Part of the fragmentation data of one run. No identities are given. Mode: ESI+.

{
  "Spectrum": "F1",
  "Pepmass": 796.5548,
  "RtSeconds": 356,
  "peak_mz": [103.053, 184.075, 261.100, 280.165, 294.235, 357.198, 374.852, 408.304, 413.253, 418.831, 429.227, 437.197, 438.205, 451.223, 454.773, 457.259, 485.156, 502.813, 525.278, 574.750, 574.841, 578.990, 596.747, 617.262, 618.791, 645.176, 651.810, 653.701, 654.389, 663.743, 673.206, 676.189, 678.831, 709.514, 714.693, 767.448],
  "intensity": [97, 86, 95, 61, 77, 81, 66, 55, 83, 78, 66, 64, 77, 72, 61, 91, 48, 58, 48, 78, 89, 86, 66, 87, 95, 80, 62, 98, 50, 52, 100, 67, 69, 80, 75, 87]
}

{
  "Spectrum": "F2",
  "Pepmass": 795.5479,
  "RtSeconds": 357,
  "peak_mz": [101.058, 213.081, 217.153, 277.122, 284.123, 339.287, 342.775, 361.181, 383.225, 392.159, 423.380, 454.862, 491.264, 511.058, 585.343, 615.325, 616.565, 626.224, 628.238, 632.019, 653.193, 654.353, 658.790, 670.730, 674.684, 675.910, 678.271, 678.675, 679.708, 683.808, 687.189, 698.736, 737.559, 781.694, 790.947, 795.547],
  "intensity": [29, 16, 31, 21, 20, 23, 17, 19, 21, 24, 19, 18, 18, 20, 25, 18, 30, 24, 21, 20, 25, 22, 17, 17, 26, 21, 17, 26, 31, 19, 19, 18, 19, 17, 18, 100]
}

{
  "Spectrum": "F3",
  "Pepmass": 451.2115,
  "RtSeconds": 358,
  "peak_mz": [100.954, 130.886, 136.089, 239.096, 274.897, 277.129, 302.922, 303.130, 304.127, 304.906, 310.916, 316.875, 317.861, 333.912, 334.845, 338.841, 341.236, 345.174, 354.191, 366.876, 370.878, 375.874, 384.840, 388.895, 389.857, 392.144, 392.250, 400.854, 405.169, 410.015, 410.837, 416.866, 423.818, 425.098, 426.876, 451.214],
  "intensity": [7, 6, 13, 9, 8, 6, 9, 9, 11, 6, 5, 8, 8, 9, 8, 8, 7, 6, 11, 6, 11, 10, 9, 6, 8, 6, 7, 7, 5, 8, 9, 8, 8, 6, 6, 100]
}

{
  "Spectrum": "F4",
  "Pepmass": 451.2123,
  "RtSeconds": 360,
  "peak_mz": [155.091, 158.117, 180.960, 200.907, 225.104, 233.941, 239.927, 256.891, 268.958, 274.234, 276.883, 279.053, 279.902, 312.885, 315.912, 317.127, 330.835, 336.915, 339.888, 341.234, 352.862, 352.889, 356.111, 357.841, 361.972, 363.856, 366.907, 370.888, 374.817, 374.887, 376.190, 405.153, 428.828, 434.285, 449.180, 451.211],
  "intensity": [14, 13, 26, 16, 18, 18, 15, 15, 12, 13, 14, 13, 18, 16, 16, 16, 17, 14, 13, 12, 13, 13, 17, 15, 12, 13, 15, 23, 20, 18, 14, 15, 15, 15, 14, 100]
}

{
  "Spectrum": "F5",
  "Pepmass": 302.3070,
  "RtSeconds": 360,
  "peak_mz": [149.063, 151.077, 162.951, 164.971, 170.968, 174.965, 176.903, 177.024, 180.952, 184.070, 186.085, 193.903, 197.908, 201.167, 204.909, 205.940, 213.915, 213.939, 214.932, 219.921, 224.913, 225.884, 226.915, 228.904, 230.934, 233.884, 234.935, 236.933, 251.134, 251.911, 254.289, 260.913, 262.930, 282.920, 297.855, 299.929],
  "intensity": [47, 40, 47, 50, 41, 51, 46, 53, 70, 44, 50, 40, 49, 52, 67, 38, 47, 45, 74, 50, 59, 58, 39, 51, 39, 42, 49, 72, 50, 47, 41, 100, 41, 46, 40, 80]
}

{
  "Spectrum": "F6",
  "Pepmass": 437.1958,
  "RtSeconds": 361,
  "peak_mz": [135.941, 140.961, 188.933, 190.929, 198.918, 230.079, 264.274, 267.864, 276.900, 297.093, 298.893, 301.949, 303.121, 305.125, 318.862, 330.839, 333.967, 336.196, 340.872, 342.830, 343.176, 348.833, 350.865, 352.265, 354.866, 367.868, 368.896, 369.879, 373.847, 378.878, 379.893, 382.769, 382.871, 392.238, 435.169, 437.196],
  "intensity": [12, 13, 9, 12, 11, 12, 13, 9, 11, 14, 10, 11, 9, 10, 9, 9, 10, 9, 16, 11, 10, 11, 12, 11, 10, 10, 12, 10, 11, 13, 16, 13, 9, 11, 11, 100]
}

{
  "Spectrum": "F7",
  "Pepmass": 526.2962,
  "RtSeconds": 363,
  "peak_mz": [98.101, 113.057, 118.084, 121.099, 137.134, 155.083, 166.093, 173.017, 194.999, 231.170, 246.160, 261.171, 311.243, 312.916, 329.895, 340.233, 344.342, 361.279, 363.894, 385.269, 386.281, 401.277, 412.828, 414.889, 420.849, 423.839, 428.844, 430.313, 430.895, 438.201, 442.843, 443.780, 463.245, 480.808, 481.232, 482.239],
  "intensity": [36, 37, 33, 27, 31, 36, 26, 42, 34, 26, 26, 30, 36, 28, 28, 34, 36, 44, 31, 44, 46, 33, 26, 37, 38, 37, 33, 29, 29, 28, 34, 28, 35, 33, 100, 59]
}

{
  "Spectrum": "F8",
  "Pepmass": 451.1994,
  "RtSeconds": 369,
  "peak_mz": [219.107, 220.935, 235.240, 238.115, 255.127, 269.208, 291.069, 292.906, 294.908, 304.899, 308.982, 314.852, 317.922, 324.904, 336.915, 338.865, 338.891, 345.270, 351.130, 357.860, 367.105, 369.137, 370.133, 371.139, 371.373, 376.036, 380.829, 384.875, 387.154, 388.156, 405.162, 408.103, 414.853, 423.169, 426.860, 444.141],
  "intensity": [36, 48, 35, 36, 33, 43, 36, 37, 31, 39, 32, 41, 44, 38, 51, 34, 33, 33, 55, 35, 34, 32, 32, 34, 44, 38, 32, 35, 42, 37, 100, 34, 34, 44, 40, 33]
}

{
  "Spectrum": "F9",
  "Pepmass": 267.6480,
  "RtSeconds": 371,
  "peak_mz": [98.981, 99.989, 101.954, 104.104, 112.016, 118.921, 119.081, 130.033, 136.929, 153.077, 154.940, 162.943, 172.955, 174.954, 180.962, 182.005, 184.074, 192.953, 192.973, 198.968, 203.136, 210.968, 216.982, 219.919, 221.927, 222.995, 223.114, 226.091, 230.932, 231.134, 234.981, 239.940, 240.026, 240.096, 253.886, 258.038],
  "intensity": [30, 24, 29, 28, 27, 27, 23, 29, 63, 23, 49, 24, 26, 60, 23, 25, 48, 58, 24, 30, 24, 100, 25, 27, 36, 26, 24, 25, 33, 21, 27, 34, 37, 58, 27, 29]
}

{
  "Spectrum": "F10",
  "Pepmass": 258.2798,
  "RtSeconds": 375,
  "peak_mz": [118.918, 131.086, 132.906, 133.987, 134.943, 134.982, 136.933, 164.030, 164.921, 173.935, 180.960, 191.943, 195.917, 198.921, 199.935, 200.927, 210.925, 212.922, 216.933, 217.869, 218.937, 219.926, 222.927, 222.948, 224.940, 230.951, 231.928, 234.937, 234.961, 235.942, 236.950, 237.000, 237.959, 243.240, 252.950, 254.958],
  "intensity": [24, 21, 19, 19, 23, 20, 23, 15, 16, 25, 18, 26, 19, 48, 21, 23, 47, 23, 35, 19, 17, 21, 28, 24, 22, 23, 19, 39, 50, 18, 100, 18, 25, 16, 38, 39]
}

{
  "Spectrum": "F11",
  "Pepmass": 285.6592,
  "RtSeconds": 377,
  "peak_mz": [98.978, 104.107, 112.991, 121.123, 124.997, 151.011, 158.034, 162.951, 166.065, 180.964, 184.074, 192.961, 197.083, 198.915, 208.006, 210.969, 212.007, 221.919, 222.045, 226.910, 228.976, 233.105, 233.899, 238.232, 239.924, 243.936, 258.054, 260.948, 265.129, 269.920, 271.922, 271.951, 280.933],
  "intensity": [21, 97, 82, 24, 31, 19, 26, 19, 19, 37, 100, 30, 19, 19, 19, 56, 20, 23, 17, 26, 18, 19, 37, 23, 22, 18, 20, 18, 23, 20, 23, 24, 19]
}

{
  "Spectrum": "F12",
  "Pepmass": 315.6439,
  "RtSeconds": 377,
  "peak_mz": [104.109, 109.118, 112.991, 131.002, 134.938, 149.034, 158.039, 162.946, 166.953, 184.072, 190.081, 190.921, 192.961, 210.969, 212.921, 214.917, 215.918, 216.921, 222.912, 224.120, 236.982, 252.926, 253.937, 258.722, 258.963, 268.151, 268.307, 270.038, 270.918, 271.010, 277.158, 281.065, 295.196, 300.926, 306.169, 314.066],
  "intensity": [83, 24, 79, 27, 27, 30, 39, 27, 26, 100, 29, 25, 31, 44, 31, 25, 24, 27, 30, 31, 27, 24, 26, 28, 29, 54, 24, 40, 27, 26, 26, 31, 29, 28, 25, 26]
}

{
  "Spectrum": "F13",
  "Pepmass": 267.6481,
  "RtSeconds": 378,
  "peak_mz": [104.108, 105.109, 112.992, 118.916, 131.003, 132.100, 136.932, 147.010, 149.037, 154.939, 162.948, 170.059, 180.958, 181.021, 181.072, 184.075, 185.076, 188.916, 192.172, 192.958, 198.966, 203.917, 207.998, 210.971, 211.917, 216.980, 219.169, 221.933, 223.852, 230.007, 234.932, 240.035, 240.140, 247.117, 248.928, 258.045],
  "intensity": [36, 22, 43, 27, 41, 28, 45, 26, 24, 26, 44, 22, 36, 26, 29, 100, 45, 25, 27, 23, 32, 25, 21, 21, 25, 54, 26, 28, 22, 28, 27, 21, 24, 50, 30, 24]
}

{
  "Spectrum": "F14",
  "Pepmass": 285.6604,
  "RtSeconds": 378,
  "peak_mz": [104.109, 112.990, 114.066, 114.098, 118.979, 121.024, 125.028, 149.010, 155.068, 162.948, 164.022, 166.067, 169.043, 174.947, 182.107, 184.075, 191.946, 192.964, 198.914, 209.949, 210.971, 224.910, 226.017, 226.907, 228.980, 234.904, 240.041, 242.285, 244.920, 247.120, 252.047, 258.751, 259.142, 280.939],
  "intensity": [20, 77, 20, 20, 27, 23, 18, 20, 20, 19, 19, 19, 19, 18, 20, 100, 19, 33, 19, 30, 38, 19, 18, 35, 21, 22, 17, 24, 27, 31, 19, 23, 23, 19]
}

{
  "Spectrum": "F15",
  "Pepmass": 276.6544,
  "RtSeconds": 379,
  "peak_mz": [95.085, 99.991, 101.985, 104.106, 109.103, 119.092, 123.116, 131.004, 145.100, 152.952, 158.034, 159.114, 177.918, 178.056, 180.903, 180.951, 188.900, 188.971, 194.914, 195.910, 198.966, 209.154, 210.916, 212.918, 212.976, 216.942, 222.019, 222.939, 223.929, 223.962, 230.931, 231.937, 236.962, 237.060, 256.069, 264.918],
  "intensity": [40, 38, 39, 38, 40, 38, 47, 40, 36, 65, 44, 38, 37, 34, 43, 100, 42, 44, 41, 44, 69, 39, 48, 56, 35, 42, 36, 35, 40, 36, 37, 47, 42, 38, 36, 45]
}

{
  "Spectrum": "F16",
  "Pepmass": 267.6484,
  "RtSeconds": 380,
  "peak_mz": [98.984, 104.104, 109.099, 112.993, 114.984, 118.923, 124.991, 125.013, 136.933, 136.998, 143.995, 157.018, 158.042, 161.964, 162.961, 180.964, 184.074, 199.915, 204.958, 206.926, 209.062, 210.971, 212.913, 216.968, 227.055, 230.929, 238.926, 241.001, 242.952, 244.935, 248.119, 248.941, 250.117, 256.101, 258.943, 265.106],
  "intensity": [61, 44, 64, 88, 47, 46, 44, 54, 68, 48, 53, 45, 48, 44, 50, 51, 100, 56, 55, 47, 56, 57, 59, 49, 51, 56, 52, 48, 56, 56, 53, 45, 53, 69, 54, 51]
}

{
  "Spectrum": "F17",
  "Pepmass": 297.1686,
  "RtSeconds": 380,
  "peak_mz": [97.002, 97.102, 104.106, 127.073, 131.007, 133.104, 136.943, 149.058, 165.166, 172.962, 173.932, 184.892, 186.927, 189.963, 203.170, 210.852, 212.920, 212.970, 214.919, 216.944, 229.102, 232.934, 234.923, 236.215, 242.902, 250.870, 256.949, 257.252, 260.046, 265.116, 266.950, 268.954, 271.925, 277.142, 280.935, 291.816],
  "intensity": [47, 49, 45, 42, 38, 54, 46, 45, 45, 41, 44, 46, 37, 37, 39, 61, 97, 44, 100, 47, 49, 50, 37, 37, 41, 46, 46, 54, 43, 53, 42, 60, 47, 40, 54, 51]
}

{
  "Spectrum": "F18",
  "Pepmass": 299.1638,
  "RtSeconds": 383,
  "peak_mz": [112.991, 118.918, 136.931, 140.917, 155.056, 158.926, 160.932, 173.138, 179.101, 180.965, 184.079, 186.923, 194.910, 200.930, 200.949, 210.968, 212.921, 218.892, 218.947, 221.927, 230.927, 231.934, 236.931, 243.184, 252.913, 254.933, 256.926, 257.987, 260.893, 264.915, 265.991, 267.926, 270.928, 279.905, 282.907, 290.902],
  "intensity": [50, 48, 43, 40, 47, 37, 30, 34, 50, 62, 38, 47, 100, 33, 28, 47, 51, 53, 49, 39, 41, 41, 44, 38, 38, 41, 37, 41, 40, 38, 34, 48, 32, 33, 39, 32]
}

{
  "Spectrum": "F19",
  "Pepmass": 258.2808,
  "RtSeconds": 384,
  "peak_mz": [97.959, 103.958, 108.997, 117.991, 118.921, 130.902, 134.940, 136.930, 137.969, 154.937, 162.976, 164.960, 168.955, 178.909, 182.102, 191.084, 194.916, 194.949, 195.920, 196.916, 196.946, 198.921, 200.926, 201.949, 213.892, 216.930, 218.938, 234.940, 236.947, 237.949, 242.952, 243.958, 252.945, 254.956, 255.958, 256.298],
  "intensity": [25, 35, 20, 17, 21, 22, 23, 30, 17, 17, 29, 19, 27, 17, 24, 17, 39, 18, 19, 26, 19, 78, 86, 23, 25, 53, 92, 42, 100, 16, 19, 23, 46, 48, 17, 40]
}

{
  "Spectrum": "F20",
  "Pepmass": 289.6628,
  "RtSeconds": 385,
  "peak_mz": [93.068, 104.106, 105.109, 112.985, 114.988, 124.997, 134.940, 136.933, 149.034, 152.959, 162.951, 167.914, 174.897, 180.949, 184.071, 194.916, 196.924, 197.931, 204.961, 206.895, 212.947, 214.961, 222.019, 232.880, 237.820, 239.940, 242.924, 248.947, 264.947, 265.959, 267.920, 270.922, 276.854, 278.950, 280.032, 287.147],
  "intensity": [92, 94, 72, 68, 59, 79, 59, 68, 89, 94, 65, 76, 80, 76, 87, 76, 86, 70, 86, 87, 61, 58, 63, 100, 90, 82, 80, 82, 59, 97, 61, 68, 83, 70, 72, 89]
}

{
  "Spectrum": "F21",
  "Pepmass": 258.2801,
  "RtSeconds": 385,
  "peak_mz": [100.990, 104.108, 118.921, 133.067, 136.930, 140.890, 140.921, 145.019, 154.942, 157.952, 158.926, 165.893, 180.920, 180.960, 191.937, 194.912, 198.927, 200.925, 201.924, 208.932, 210.951, 212.919, 216.930, 217.933, 218.932, 219.927, 229.015, 231.952, 233.941, 234.940, 235.938, 236.949, 237.946, 242.886, 252.955, 254.953],
  "intensity": [30, 25, 30, 23, 92, 19, 29, 32, 26, 27, 25, 23, 21, 28, 33, 44, 49, 100, 22, 26, 29, 28, 42, 22, 51, 28, 31, 39, 32, 33, 45, 64, 42, 31, 27, 40]
}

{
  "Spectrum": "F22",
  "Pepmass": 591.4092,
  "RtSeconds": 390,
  "peak_mz": [104.104, 118.087, 207.078, 243.119, 315.159, 317.184, 334.855, 336.068, 360.920, 373.016, 383.178, 433.282, 436.848, 439.785, 442.833, 451.828, 454.845, 456.188, 474.311, 476.146, 477.806, 484.814, 486.797, 494.830, 497.215, 500.798, 501.226, 506.829, 511.796, 514.844, 530.276, 534.804, 547.103, 567.118, 589.385, 591.411],
  "intensity": [10, 5, 6, 7, 6, 6, 9, 8, 9, 6, 8, 9, 8, 6, 7, 6, 6, 7, 10, 7, 8, 10, 6, 6, 7, 6, 15, 8, 10, 9, 6, 7, 8, 6, 5, 100]
}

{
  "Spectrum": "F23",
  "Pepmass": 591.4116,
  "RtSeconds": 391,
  "peak_mz": [134.998, 148.117, 152.920, 167.066, 168.131, 184.079, 275.128, 293.914, 333.294, 343.210, 363.306, 372.163, 375.180, 386.376, 389.307, 389.869, 425.036, 433.236, 437.788, 446.800, 462.903, 473.124, 473.306, 478.807, 489.197, 494.808, 502.831, 508.259, 520.055, 524.125, 529.808, 533.185, 565.115, 566.128, 569.129, 591.410],
  "intensity": [7, 14, 11, 11, 13, 12, 8, 16, 6, 10, 9, 10, 17, 14, 15, 9, 8, 9, 10, 9, 14, 15, 10, 9, 10, 9, 12, 10, 10, 11, 8, 10, 9, 7, 9, 100]
}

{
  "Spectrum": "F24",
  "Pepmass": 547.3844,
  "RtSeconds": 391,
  "peak_mz": [104.107, 129.993, 146.982, 154.945, 158.132, 176.950, 179.978, 184.074, 196.065, 225.081, 248.110, 256.295, 297.134, 305.097, 320.207, 332.895, 339.287, 341.303, 355.950, 370.871, 375.245, 385.871, 388.848, 400.770, 404.300, 414.850, 442.232, 444.183, 449.327, 452.789, 459.213, 459.222, 476.841, 497.175, 545.814, 547.385],
  "intensity": [15, 7, 8, 11, 7, 9, 8, 37, 9, 8, 9, 7, 7, 7, 7, 7, 8, 7, 8, 8, 7, 13, 8, 7, 10, 8, 6, 7, 9, 9, 7, 7, 8, 8, 7, 100]
}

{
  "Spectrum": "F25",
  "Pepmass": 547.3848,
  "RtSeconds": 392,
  "peak_mz": [104.110, 144.978, 146.983, 175.938, 179.045, 180.104, 192.948, 210.102, 212.956, 257.958, 290.977, 293.127, 297.127, 321.126, 351.052, 354.030, 367.075, 370.878, 371.062, 374.864, 385.084, 386.869, 392.869, 397.895, 402.162, 403.360, 412.384, 424.487, 440.867, 446.968, 459.983, 462.179, 464.917, 480.904, 511.152, 547.383],
  "intensity": [13, 13, 13, 12, 12, 11, 11, 14, 12, 13, 15, 12, 14, 11, 13, 14, 12, 15, 11, 12, 12, 12, 13, 16, 12, 13, 12, 11, 12, 17, 12, 12, 14, 13, 17, 100]
}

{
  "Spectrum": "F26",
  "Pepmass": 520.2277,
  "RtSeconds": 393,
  "peak_mz": [104.107, 144.959, 144.980, 154.962, 174.933, 192.952, 235.005, 237.940, 239.096, 239.277, 240.102, 254.955, 257.105, 258.108, 267.097, 272.959, 275.120, 276.119, 279.107, 284.932, 287.065, 290.971, 293.129, 294.128, 303.110, 305.074, 323.085, 349.068, 367.079, 383.354, 405.093, 415.235, 432.864, 497.224, 498.222, 518.345],
  "intensity": [25, 19, 22, 23, 64, 39, 18, 20, 29, 23, 23, 41, 46, 32, 21, 48, 100, 27, 24, 19, 64, 33, 63, 28, 37, 55, 64, 30, 24, 23, 20, 24, 22, 25, 26, 19]
}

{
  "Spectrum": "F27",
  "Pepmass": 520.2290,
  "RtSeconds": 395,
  "peak_mz": [130.981, 144.983, 147.104, 154.972, 174.939, 192.947, 210.963, 218.925, 220.932, 228.970, 239.096, 254.975, 257.107, 258.107, 275.119, 276.116, 287.062, 293.130, 303.117, 303.237, 305.077, 317.159, 317.201, 323.082, 352.844, 367.075, 369.078, 382.318, 385.088, 386.102, 403.096, 415.011, 433.166, 458.788, 497.210, 518.358],
  "intensity": [22, 24, 25, 25, 38, 39, 32, 22, 23, 40, 77, 22, 78, 35, 100, 39, 22, 40, 23, 24, 75, 25, 24, 49, 22, 27, 22, 22, 54, 26, 35, 26, 25, 22, 25, 37]
}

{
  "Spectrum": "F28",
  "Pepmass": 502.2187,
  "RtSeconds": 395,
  "peak_mz": [123.089, 126.969, 144.982, 166.075, 174.940, 192.950, 220.125, 220.967, 228.967, 236.938, 239.094, 240.106, 242.948, 248.155, 250.942, 254.950, 257.109, 258.112, 266.160, 272.961, 275.117, 276.124, 277.135, 284.164, 287.065, 293.128, 303.111, 303.233, 305.069, 323.092, 329.887, 346.895, 349.067, 355.083, 367.082, 398.840],
  "intensity": [35, 34, 53, 26, 34, 44, 20, 23, 20, 48, 26, 20, 22, 20, 22, 41, 38, 31, 20, 20, 100, 20, 23, 22, 45, 49, 22, 20, 31, 32, 21, 23, 20, 20, 22, 20]
}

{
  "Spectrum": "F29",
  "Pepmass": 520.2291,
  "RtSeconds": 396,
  "peak_mz": [104.108, 144.985, 174.934, 188.952, 190.998, 192.946, 210.959, 236.941, 239.094, 254.947, 272.963, 275.115, 276.121, 277.138, 287.059, 303.117, 307.065, 323.088, 325.083, 367.070, 368.081, 374.413, 385.084, 386.849, 387.068, 397.955, 402.454, 413.010, 415.242, 418.236, 449.825, 461.196, 497.211, 497.494, 515.235, 518.357],
  "intensity": [38, 49, 38, 44, 53, 43, 74, 41, 48, 73, 81, 100, 61, 60, 45, 53, 40, 44, 48, 66, 48, 43, 61, 39, 52, 56, 39, 40, 41, 46, 49, 46, 76, 41, 48, 48]
}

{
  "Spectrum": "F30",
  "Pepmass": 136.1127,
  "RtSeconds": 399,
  "peak_mz": [88.950, 91.049, 106.073, 116.931, 118.918, 120.043, 120.086, 121.088, 122.091, 136.115],
  "intensity": [65, 10, 62, 52, 30, 41, 74, 100, 57, 51]
}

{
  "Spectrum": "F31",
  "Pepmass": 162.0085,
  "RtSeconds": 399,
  "peak_mz": [88.953, 97.955, 98.962, 101.952, 102.015, 102.049, 105.060, 106.962, 116.939, 120.095, 124.977, 132.080, 134.097, 135.105, 136.978, 138.035, 138.953, 139.968, 140.032, 148.117, 152.954, 158.974],
  "intensity": [57, 55, 45, 43, 58, 35, 63, 56, 36, 18, 51, 40, 100, 75, 46, 46, 39, 52, 44, 33, 34, 40]
}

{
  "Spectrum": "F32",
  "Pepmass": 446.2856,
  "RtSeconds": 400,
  "peak_mz": [202.969, 220.976, 273.068, 276.119, 286.853, 287.137, 306.859, 313.349, 319.200, 323.236, 324.018, 331.096, 332.858, 336.926, 342.162, 358.879, 361.205, 362.861, 367.876, 369.014, 373.151, 375.230, 383.163, 384.157, 386.360, 387.966, 390.294, 398.912, 401.158, 402.175, 405.854, 417.191, 420.192, 420.257, 433.750, 446.289],
  "intensity": [18, 18, 22, 19, 20, 19, 15, 14, 14, 17, 15, 17, 20, 18, 14, 19, 14, 18, 17, 22, 15, 14, 41, 21, 17, 18, 16, 17, 28, 18, 19, 16, 14, 18, 20, 100]
}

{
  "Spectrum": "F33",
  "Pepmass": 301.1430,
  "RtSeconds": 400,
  "peak_mz": [120.122, 136.931, 154.940, 161.000, 180.909, 186.963, 190.976, 194.908, 194.952, 195.912, 200.918, 200.989, 210.971, 230.933, 232.941, 234.932, 236.903, 240.229, 241.944, 248.944, 251.911, 252.954, 255.798, 257.105, 258.902, 261.927, 266.924, 267.920, 268.904, 269.917, 272.891, 273.941, 278.904, 282.913, 286.163, 297.896],
  "intensity": [13, 100, 31, 38, 58, 53, 45, 50, 31, 37, 44, 36, 38, 36, 43, 12, 37, 30, 29, 29, 49, 29, 17, 26, 33, 65, 36, 43, 40, 30, 21, 34, 35, 22, 41, 43]
}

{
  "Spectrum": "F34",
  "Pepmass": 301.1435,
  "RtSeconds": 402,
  "peak_mz": [91.056, 118.923, 134.940, 136.975, 154.940, 158.931, 176.897, 183.903, 194.913, 212.916, 213.886, 216.933, 220.095, 221.918, 222.933, 230.182, 230.930, 232.926, 234.920, 236.940, 237.933, 242.942, 248.935, 253.081, 256.891, 259.212, 260.917, 262.923, 270.958, 280.938, 282.288, 283.037, 289.106, 289.899],
  "intensity": [45, 29, 35, 16, 32, 42, 42, 34, 70, 100, 50, 20, 30, 32, 45, 22, 26, 56, 37, 24, 47, 34, 36, 30, 12, 11, 44, 29, 16, 11, 32, 20, 26, 33]
}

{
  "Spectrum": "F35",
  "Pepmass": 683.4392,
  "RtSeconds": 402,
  "peak_mz": [91.049, 133.088, 143.108, 147.109, 238.112, 282.147, 313.286, 379.211, 405.830, 434.849, 449.277, 489.043, 490.827, 495.229, 502.822, 519.238, 525.762, 538.788, 543.733, 550.782, 551.282, 554.726, 557.298, 558.751, 562.738, 568.232, 576.789, 582.731, 584.756, 592.360, 592.738, 600.765, 639.267, 640.279, 681.301, 683.441],
  "intensity": [5, 10, 9, 9, 5, 6, 5, 9, 10, 7, 5, 6, 5, 7, 8, 9, 9, 8, 7, 6, 7, 6, 6, 9, 5, 9, 11, 6, 6, 10, 6, 5, 6, 6, 6, 100]
}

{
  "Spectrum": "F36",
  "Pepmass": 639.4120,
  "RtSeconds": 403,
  "peak_mz": [94.069, 130.106, 133.078, 161.125, 186.082, 199.094, 279.819, 308.905, 325.905, 368.903, 386.235, 396.824, 397.300, 413.269, 429.058, 438.842, 443.244, 446.745, 453.158, 464.814, 472.799, 494.781, 499.779, 510.829, 527.785, 553.279, 564.774, 567.250, 576.756, 579.043, 592.738, 601.106, 607.353, 618.815, 637.882, 639.411],
  "intensity": [7, 6, 2, 8, 5, 4, 6, 5, 6, 3, 7, 9, 4, 5, 6, 5, 4, 4, 5, 5, 2, 7, 6, 4, 3, 8, 5, 4, 5, 3, 6, 4, 5, 7, 5, 100]
}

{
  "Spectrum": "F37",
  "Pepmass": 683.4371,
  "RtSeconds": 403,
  "peak_mz": [123.040, 158.097, 182.123, 235.203, 239.163, 323.034, 334.702, 427.333, 433.224, 464.789, 506.824, 526.807, 529.767, 530.266, 531.775, 533.034, 540.966, 551.338, 551.885, 552.095, 552.347, 554.759, 568.778, 601.052, 603.191, 616.733, 623.746, 626.747, 638.772, 657.176, 679.168, 681.743, 683.437],
  "intensity": [10, 14, 13, 4, 8, 9, 14, 5, 7, 12, 7, 11, 18, 8, 9, 11, 11, 13, 8, 7, 5, 10, 9, 13, 9, 8, 11, 7, 9, 5, 7, 7, 100]
}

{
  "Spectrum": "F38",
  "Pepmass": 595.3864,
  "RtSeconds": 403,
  "peak_mz": [132.109, 133.090, 177.114, 184.075, 199.094, 207.147, 209.949, 250.936, 301.133, 329.208, 380.355, 401.165, 403.049, 414.840, 428.741, 430.110, 432.826, 435.825, 437.818, 450.750, 458.844, 466.816, 474.280, 481.288, 502.813, 503.295, 514.776, 523.291, 526.282, 527.223, 538.252, 553.775, 578.100, 580.874, 591.871, 595.384],
  "intensity": [12, 11, 12, 12, 12, 11, 15, 8, 14, 11, 10, 8, 9, 13, 9, 8, 11, 11, 9, 8, 10, 13, 10, 11, 12, 11, 8, 8, 8, 10, 11, 9, 11, 8, 8, 100]
}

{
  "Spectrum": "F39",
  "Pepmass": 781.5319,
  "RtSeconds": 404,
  "peak_mz": [134.017, 135.007, 177.114, 184.076, 187.115, 213.113, 265.083, 265.926, 364.304, 368.345, 418.257, 489.303, 509.893, 511.008, 514.817, 580.763, 594.731, 598.143, 615.829, 631.934, 641.183, 646.739, 646.870, 653.783, 670.792, 691.265, 698.741, 720.221, 721.947, 724.671, 725.722, 739.052, 739.436, 763.412, 763.528, 781.532],
  "intensity": [23, 34, 23, 46, 28, 29, 24, 20, 17, 25, 26, 19, 17, 14, 17, 16, 23, 17, 19, 23, 35, 12, 26, 25, 17, 15, 14, 19, 20, 24, 14, 12, 16, 27, 15, 100]
}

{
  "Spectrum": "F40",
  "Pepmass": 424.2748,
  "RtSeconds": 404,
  "peak_mz": [124.120, 149.049, 195.177, 214.918, 220.936, 224.946, 232.932, 266.911, 275.154, 283.184, 283.912, 288.917, 289.150, 299.902, 320.389, 326.883, 330.947, 332.855, 332.924, 334.829, 336.883, 337.025, 337.204, 339.870, 353.929, 356.912, 358.349, 363.848, 364.859, 367.294, 380.810, 385.183, 394.295, 396.828, 406.376, 424.275],
  "intensity": [73, 73, 72, 53, 91, 50, 52, 49, 47, 63, 55, 70, 69, 69, 57, 62, 51, 71, 84, 48, 55, 73, 66, 52, 78, 63, 65, 80, 64, 100, 55, 59, 52, 58, 52, 51]
}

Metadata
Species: Homo sapiens
Instrument: maXis
Study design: Mucus samples from cystic fibrosis patients (paired lung and sinus), non-CF sinusitis patients and healthy controls were profiled by LC-MS/MS. The design allows comparing sample site (lung vs sinus) within patients.
Preparation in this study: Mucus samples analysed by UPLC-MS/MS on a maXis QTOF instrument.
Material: sinus mucus
Data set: CF sinusitis samples
Tags: cystic fibrosis, sinusitis, sputum
